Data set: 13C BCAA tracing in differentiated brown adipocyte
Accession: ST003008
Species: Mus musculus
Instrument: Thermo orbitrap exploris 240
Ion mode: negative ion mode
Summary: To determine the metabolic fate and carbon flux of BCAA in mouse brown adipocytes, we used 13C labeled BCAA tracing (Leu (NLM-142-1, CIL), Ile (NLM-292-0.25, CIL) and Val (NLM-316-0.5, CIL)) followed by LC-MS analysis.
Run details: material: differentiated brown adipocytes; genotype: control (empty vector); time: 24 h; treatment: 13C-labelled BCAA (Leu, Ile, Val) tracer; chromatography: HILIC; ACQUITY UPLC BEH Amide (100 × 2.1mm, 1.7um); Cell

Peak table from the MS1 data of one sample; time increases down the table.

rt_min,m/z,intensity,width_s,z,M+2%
2.60,305.0072,1.3e5,8,-,-
2.60,426.2609,1.3e5,8,-,-
2.60,399.0305,1.3e5,7,-,-
2.60,279.9867,1.2e5,23,-,-
2.60,202.0580,9.7e4,6,-,-
2.60,201.0708,8.4e4,23,-,-
2.60,127.0038,7.7e4,20,-,-
2.61,171.9864,1.2e6,11,-,-
2.61,307.0050,6.8e5,22,1,-
2.61,212.9808,6.3e5,22,-,-
2.61,203.0743,4.4e5,3,-,-
2.61,203.0858,4.0e5,21,-,-
2.61,87.0144,3.8e5,7,-,-
2.61,203.0864,3.6e5,23,-,-
2.61,87.0038,3.4e5,4,-,-
2.61,87.0162,2.6e5,13,-,-
2.61,87.0002,2.5e5,14,-,-
2.61,203.0878,2.3e5,3,-,-
2.61,87.0018,2.1e5,6,-,-
2.61,182.9967,1.9e5,29,-,-
2.61,278.0520,1.7e5,23,-,-
2.61,87.0252,1.2e5,11,-,-
2.61,384.0980,1.1e5,22,-,-
2.61,202.0613,1.1e5,7,-,-
2.61,202.0644,1.1e5,8,-,-
2.61,87.0233,1.1e5,15,-,-
2.61,87.0211,1.0e5,13,-,-
2.61,283.0421,9.5e4,13,-,-
2.61,200.0170,7.8e4,22,-,-
2.61,223.0462,7.6e4,22,-,-
2.63,307.9421,3.0e5,23,-,-
2.63,275.0539,1.8e5,10,-,-
2.63,199.0137,1.5e5,22,-,-
2.63,736.0066,1.0e5,22,-,-
2.64,90.0188,9.5e5,21,-,-
2.64,114.9948,3.0e5,4,-,-
2.64,86.0249,2.2e5,27,-,-
2.64,322.9789,1.6e5,22,-,-
2.64,193.0256,1.3e5,37,-,-
2.64,285.0105,1.2e5,22,-,-
2.64,253.0403,1.1e5,20,-,-
2.64,255.9683,9.1e4,11,-,-
2.64,222.0693,8.1e4,35,-,-
2.64,323.1979,7.8e4,11,-,-
2.66,133.0782,1.2e6,9,-,-
2.66,136.0882,3.1e5,30,-,-
2.66,238.9384,2.4e5,23,-,-
2.66,267.0723,2.2e5,10,-,-
2.66,254.9655,1.6e5,25,-,-
2.66,283.9519,1.4e5,20,-,-
2.66,241.0696,1.3e5,16,-,-
2.66,93.9730,1.2e5,14,-,-
2.66,96.0091,1.0e5,65,-,-
2.66,354.2436,9.9e4,4,-,-
2.66,323.9160,9.3e4,24,-,-
2.66,173.0400,9.2e4,10,-,-
2.66,213.9840,8.1e4,20,-,-
2.67,202.0850,8.8e5,23,-,-
2.67,139.9825,7.4e5,17,-,-
2.67,202.0738,6.4e5,14,-,-
2.67,279.0294,3.4e5,69,-,-
2.67,187.9605,1.3e5,26,-,-
2.67,225.0437,1.1e5,11,-,-
2.67,344.0191,1.1e5,19,-,-
2.67,305.9435,8.9e4,19,-,-
2.67,339.1293,8.3e4,19,-,-
2.67,248.0802,8.1e4,31,-,-
2.67,135.9711,7.6e4,47,-,-
2.67,160.9413,7.6e4,29,-,-
2.69,203.0743,4.8e5,17,-,-
2.69,195.9454,3.6e5,8,-,-
2.69,248.9880,1.1e5,17,-,-
2.69,249.0629,8.7e4,11,-,-
2.70,195.0793,1.2e6,20,-,-
2.70,223.0824,4.4e5,11,1,-
2.70,171.0430,2.4e5,9,-,-
2.70,202.0903,1.9e5,17,-,-
2.70,197.9425,1.3e5,18,-,-
2.70,243.0762,1.2e5,15,-,-
2.70,314.9368,1.1e5,17,-,-
2.70,137.9831,1.1e5,16,-,-
2.71,195.0875,9.1e5,10,1,-
2.71,298.9627,8.3e5,17,-,-
2.71,198.0102,5.8e5,22,1,-
2.71,79.9573,3.8e5,19,-,-
2.71,247.0896,3.6e5,26,-,-
2.71,80.9652,2.6e5,24,-,-
2.71,263.9587,1.9e5,17,-,-
2.71,276.9808,1.6e5,11,-,-
2.71,139.9910,1.4e5,24,-,-
2.71,300.9586,8.7e4,12,-,-
2.71,202.1035,8.2e4,24,-,-
2.71,250.0570,8.1e4,13,-,-
2.71,198.0620,7.5e4,10,-,-
2.73,112.0041,4.7e5,60,-,-
2.73,498.2897,3.7e5,16,1,-
2.73,120.0569,3.2e5,35,-,-
2.73,163.0400,2.1e5,3,-,-
2.73,335.0340,1.3e5,13,-,-
2.73,87.0208,1.2e5,16,-,-
2.73,87.0190,1.2e5,3,-,-
2.74,195.9454,4.0e5,13,-,-
2.74,237.0553,1.7e5,10,-,-
2.74,86.9993,1.3e5,14,-,-
2.74,202.0548,8.5e4,9,-,-
2.74,225.9640,7.9e4,38,-,-
2.76,171.9864,1.1e6,5,-,-
2.76,509.2887,5.0e5,12,-,-
2.76,177.0227,3.5e5,24,1,-
2.76,105.0193,2.3e5,11,-,-
2.76,239.0774,2.2e5,13,-,-
2.76,279.0100,1.6e5,17,-,-
2.76,215.0328,1.3e5,12,-,-
2.76,285.1193,1.1e5,10,-,-
2.77,165.0782,2.6e5,10,-,-
2.77,163.0400,1.9e5,4,-,-
2.77,417.0027,1.6e5,21,-,-
2.77,295.0863,1.2e5,16,-,-
2.77,224.9602,8.6e4,22,-,-
2.77,341.0405,8.4e4,26,-,-
2.77,322.0466,7.9e4,38,-,-
2.79,280.9231,1.2e5,23,-,-
2.79,373.9562,7.7e4,19,-,-
2.79,432.9765,7.6e4,21,-,-
2.80,510.2920,1.3e5,15,1,-
2.80,332.9625,1.2e5,23,-,-
2.80,83.0251,7.9e4,29,-,-
2.81,176.0023,5.8e5,16,-,-
2.81,357.9823,2.3e5,20,-,-
2.81,229.0204,1.9e5,26,-,-
2.81,138.9861,1.5e5,20,-,-
2.81,383.9398,1.4e5,15,-,-
2.81,272.9931,1.4e5,22,-,-
2.81,300.9880,1.1e5,20,-,-
2.81,483.2730,9.8e4,16,-,-
2.81,282.0468,9.5e4,11,-,-
2.81,130.0147,9.3e4,17,-,-
2.81,202.0587,9.0e4,7,-,-
2.81,86.9877,8.5e4,4,-,-
2.83,114.9947,2.5e5,4,1,-
2.83,244.0408,1.4e5,11,-,-
2.83,87.0302,9.3e4,16,-,-
2.83,113.0074,9.2e4,32,-,-
2.84,203.0867,2.4e5,14,-,-
2.84,244.9981,2.4e5,21,-,-
2.84,163.0401,2.0e5,4,-,-
2.84,84.0091,2.0e5,7,-,-
2.86,294.0833,7.6e5,10,-,-
2.86,269.0628,4.9e5,11,-,-
2.86,144.9674,4.5e5,29,-,-
2.86,242.0438,4.2e5,11,-,-
2.86,79.9573,3.1e5,8,-,-
2.86,114.0197,3.1e5,12,-,-
2.86,147.0663,1.4e5,23,-,-
2.86,257.0155,1.2e5,20,-,-
2.86,114.9363,8.3e4,31,-,-
2.86,256.9629,8.0e4,14,-,-
2.87,171.9864,1.1e6,9,1,-
2.87,237.0617,5.0e5,21,1,-
2.87,113.9914,4.7e5,3,-,-
2.87,323.1074,2.7e5,20,1,-
2.87,482.2606,1.3e5,9,1,-
2.87,212.0412,1.1e5,14,-,-
2.87,230.0241,9.4e4,31,-,-
2.89,90.0826,1.3e5,11,-,-
2.89,218.9887,9.0e4,8,-,-
2.89,193.0255,8.6e4,5,-,-
2.89,229.9450,7.9e4,22,-,-
2.90,202.0832,1.1e6,10,-,-
2.90,202.0867,4.8e5,25,-,-
2.90,163.0612,4.3e5,4,-,-
2.90,99.0087,2.9e5,16,-,-
2.90,202.0880,2.6e5,6,-,-
2.90,187.0194,1.1e5,9,-,-
2.92,481.2574,2.9e5,13,-,-
2.92,315.1395,1.8e5,16,-,-
2.92,365.1175,9.6e4,9,-,-
2.92,418.0689,8.9e4,24,-,-
2.93,307.0299,2.4e5,7,-,-
2.93,251.0151,1.4e5,19,-,-
2.93,289.1017,8.2e4,9,-,-
2.94,283.1037,9.0e5,10,1,-
2.94,127.0013,1.5e5,25,-,-
2.94,333.1865,1.4e5,6,-,-
2.94,239.9703,1.1e5,32,-,-
2.94,163.0401,1.1e5,18,-,-
2.94,184.9858,1.1e5,22,-,-
2.94,72.0091,9.2e4,35,-,-
2.94,114.9359,7.8e4,4,-,-
2.96,111.0200,7.9e5,4,-,-
2.96,117.0194,5.9e5,10,-,-
2.96,345.0935,3.4e5,8,1,-
2.96,282.0094,2.7e5,11,-,-
2.96,219.0947,1.9e5,12,-,-
2.96,258.0830,1.6e5,12,-,-
2.96,165.0054,1.2e5,13,-,-
2.96,238.0934,1.1e5,12,-,-
2.96,173.0819,1.1e5,13,-,-
2.96,198.0287,1.0e5,9,-,-
2.96,154.0259,9.9e4,10,-,-
2.96,251.0775,7.9e4,14,-,-
2.97,149.0278,8.1e5,8,1,-
2.97,240.0362,2.2e5,34,-,-
2.99,91.0400,2.2e5,12,-,-
2.99,241.0930,1.6e5,11,-,-
2.99,130.0147,1.1e5,9,-,-
2.99,279.0348,1.0e5,10,-,-
2.99,214.0291,9.7e4,74,-,-
3.00,117.0558,1.2e6,3,-,-
3.00,204.0666,7.7e5,3,-,-
3.00,73.0295,4.1e5,35,-,-
3.00,295.0518,1.7e5,8,-,-
3.00,255.1161,1.0e5,9,-,-
3.00,255.1174,8.9e4,8,-,-
3.02,257.0781,1.1e6,8,-,-
3.02,320.0738,9.2e5,9,1,-
3.02,293.0548,5.6e5,8,-,-
3.02,129.0194,1.8e5,23,-,-
3.02,75.0362,1.8e5,7,-,-
3.02,339.0806,8.9e4,8,-,-
3.02,342.0938,7.9e4,8,-,-
3.03,99.0088,4.6e5,17,-,-
3.03,199.0381,2.3e5,12,-,-
3.03,332.1467,1.4e5,11,-,-
3.03,232.0707,1.3e5,7,-,-
3.03,254.9612,1.2e5,17,-,-
3.03,143.0714,9.5e4,14,-,-
3.04,181.0636,8.1e5,14,1,-
3.04,177.0405,7.2e5,23,-,-
3.04,117.0194,6.6e5,14,-,-
3.04,84.0091,2.2e5,23,-,-
3.04,318.1675,2.1e5,5,-,-
3.04,262.0570,9.5e4,18,-,-
3.04,201.0349,8.9e4,12,-,-
3.04,265.0751,8.9e4,29,-,-
3.04,380.1573,7.9e4,4,-,-
3.06,204.0755,4.3e5,8,-,-
3.06,121.0692,3.6e5,7,-,-
3.06,300.1205,3.4e5,7,-,-
3.06,207.0500,1.6e5,8,-,-
3.06,310.1161,1.4e5,8,-,-
3.06,180.0310,1.2e5,8,-,-
3.06,253.0315,1.1e5,34,-,-
3.06,281.0893,9.6e4,11,-,-
3.06,199.0590,8.3e4,7,-,-
3.07,156.9909,3.4e5,20,-,-
3.07,286.0700,1.5e5,8,-,-
3.07,267.1086,1.3e5,12,-,-
3.07,154.9474,9.4e4,16,-,-
3.07,314.9280,8.7e4,15,-,-
3.07,272.1255,8.1e4,7,-,-
3.08,159.0299,6.4e5,22,1,-
3.08,287.0861,2.9e5,19,1,-
3.08,158.0611,1.2e5,28,-,-
3.08,243.0962,1.2e5,17,-,-
3.08,503.2071,1.2e5,5,-,-
3.08,166.0146,1.2e5,28,-,-
3.08,202.0267,1.1e5,21,-,-
3.10,164.0645,3.0e5,9,1,-
3.10,223.0201,2.1e5,17,-,-
3.10,119.0170,2.1e5,22,-,-
3.10,190.0180,1.7e5,6,-,-
3.10,169.0619,1.3e5,13,-,-
3.11,370.1075,6.1e5,14,1,-
3.11,142.0203,1.6e5,20,-,-
3.12,209.0667,3.9e5,9,1,-
3.12,300.0397,3.7e5,17,1,-
3.12,389.1150,2.9e5,9,1,-
3.12,403.1000,2.0e5,8,1,-
3.12,485.1602,1.6e5,8,1,-
3.12,130.0148,8.8e4,11,-,-
3.12,341.1098,8.1e4,9,-,-
3.12,101.9809,7.5e4,16,-,-
3.14,149.0456,5.2e5,11,1,-
3.14,179.0381,3.2e5,22,1,-
3.14,71.0139,2.8e5,22,-,-
3.14,392.0895,2.1e5,9,-,-
3.14,131.0350,1.9e5,12,-,-
3.14,232.9248,1.9e5,19,-,-
3.14,232.9791,9.6e4,14,-,-
3.14,219.9776,7.7e4,11,-,-
3.15,106.0411,2.3e5,24,-,-
3.15,113.0245,1.7e5,31,-,-
3.15,101.0244,1.6e5,22,-,-
3.15,299.0064,8.0e4,13,-,-
3.16,217.0031,1.2e6,18,1,-
3.16,201.0256,7.8e5,20,-,-
3.16,172.9579,6.1e5,17,-,-
3.16,129.0558,2.4e5,15,-,-
3.16,143.9915,1.8e5,18,-,-
3.16,236.9923,1.6e5,16,-,-
3.16,203.0232,1.2e5,20,-,-
3.16,196.9943,1.1e5,15,-,-
3.16,235.1817,8.6e4,30,-,-
3.16,99.0451,8.0e4,8,-,-
3.18,209.9690,2.5e5,9,-,-
3.18,156.0014,1.6e5,22,-,-
3.18,162.9399,1.5e5,23,-,-
3.18,235.9738,1.2e5,22,-,-
3.18,104.0620,9.4e4,11,-,-
3.18,135.0664,8.1e4,7,-,-
3.18,223.0587,7.6e4,5,-,-
3.19,97.0659,2.8e5,6,-,-
3.19,121.0507,2.4e5,7,-,-
3.19,341.1450,2.1e5,10,-,-
3.19,181.0718,2.1e5,6,-,-
3.19,344.1194,1.8e5,12,-,-
3.19,167.8366,1.7e5,4,-,-
3.19,109.0408,1.2e5,21,-,-
3.19,159.1027,8.1e4,9,-,-
3.21,119.9470,9.9e5,16,-,-
3.21,92.9280,5.6e5,2,-,-
3.21,225.9268,1.2e5,24,-,-
3.21,204.9245,1.0e5,17,-,-
3.22,116.9725,3.9e5,16,-,-
3.22,113.9914,3.4e5,11,-,-
3.22,185.0222,3.0e5,29,-,-
3.22,114.9948,1.7e5,10,-,-
3.22,365.0705,1.5e5,13,-,-
3.22,177.9056,1.2e5,5,-,-
3.22,118.9696,1.1e5,8,-,-
3.22,179.9026,8.9e4,4,-,-
3.23,115.0037,8.5e5,59,-,-
3.23,223.0824,4.4e5,7,-,-
3.23,176.0387,3.9e5,11,-,-
3.23,121.9441,3.3e5,7,-,-
3.23,509.2888,2.2e5,5,-,-
3.23,192.9586,1.7e5,6,-,-
3.23,182.9500,1.5e5,7,-,-
3.23,135.9210,1.3e5,6,-,-
3.23,157.0273,1.2e5,6,-,-
3.23,331.1168,7.4e4,5,-,-
3.25,204.0666,8.6e5,8,-,-
3.25,317.1011,6.0e5,7,1,29
3.25,304.1127,3.7e5,6,1,-
3.25,150.8867,3.0e5,6,-,-
3.25,195.9454,2.0e5,6,-,-
3.25,247.0218,1.8e5,9,-,-
3.25,124.9841,1.5e5,12,-,-
3.25,223.0289,1.2e5,5,-,-
3.25,210.8423,1.2e5,5,-,-
3.25,237.1013,1.2e5,4,-,-
3.25,225.0260,1.1e5,4,-,-
3.25,176.9811,1.1e5,7,-,-
3.25,208.8454,1.1e5,7,-,-
3.25,199.0018,8.1e4,14,-,-
3.25,311.1018,7.9e4,9,-,-
3.25,269.9896,7.7e4,4,-,-
3.26,134.8947,5.8e5,4,-,-
3.26,130.9573,4.0e5,9,-,-
3.26,498.2897,3.5e5,5,1,-
3.26,226.0125,3.2e5,13,-,-
3.26,152.8837,3.1e5,5,-,-
3.26,128.9992,3.0e5,7,-,-
3.26,260.0348,2.6e5,7,1,-
3.26,163.8403,2.3e5,11,-,-
3.26,130.9963,2.0e5,7,-,-
3.26,173.0041,1.7e5,7,-,-
3.26,171.8887,1.6e5,6,-,-
3.26,173.8857,1.4e5,6,-,-
3.26,161.0357,1.3e5,13,-,-
3.26,301.0697,1.2e5,5,-,-
3.26,229.0121,1.1e5,14,-,-
3.26,329.1527,1.0e5,7,-,-
3.26,154.8808,9.9e4,5,-,-
3.26,98.9668,9.8e4,15,-,-
3.26,166.8605,9.8e4,4,-,-
3.26,168.9141,9.8e4,6,-,-
3.26,256.9942,9.3e4,5,-,-
3.26,268.8012,8.0e4,6,-,-
3.26,175.0013,7.8e4,11,-,-
3.26,211.0017,7.6e4,6,-,-
3.27,108.9020,6.0e5,8,-,-
3.27,110.8991,4.2e5,8,-,-
3.27,169.8338,4.2e5,16,-,-
3.27,96.9221,4.1e5,9,-,-
3.27,144.8697,3.4e5,10,-,-
3.27,332.0593,3.4e5,22,1,-
3.27,202.0728,3.3e5,10,-,-
3.27,96.9698,3.1e5,13,-,-
3.27,165.8374,2.1e5,13,-,-
3.27,171.8318,1.8e5,11,-,-
3.27,132.9544,1.7e5,8,-,-
3.27,202.0569,1.3e5,4,-,-
3.27,228.0096,9.8e4,8,-,-
3.27,210.0337,8.2e4,5,-,-
3.27,162.8425,8.2e4,12,-,-
3.29,359.0835,5.0e5,3,-,-
3.29,155.9112,4.8e5,8,-,-
3.29,167.8367,4.6e5,16,-,-
3.29,367.0450,3.6e5,7,1,-
3.29,157.9082,3.3e5,13,-,-
3.29,128.8922,2.2e5,23,-,-
3.29,148.8639,1.6e5,8,-,-
3.29,197.0386,9.6e4,6,-,-
3.29,112.8961,8.3e4,6,-,-
3.29,202.1017,7.9e4,5,-,-
3.30,127.0168,1.2e6,17,1,33
3.30,279.0310,6.3e5,8,-,-
3.30,146.8668,4.3e5,10,-,-
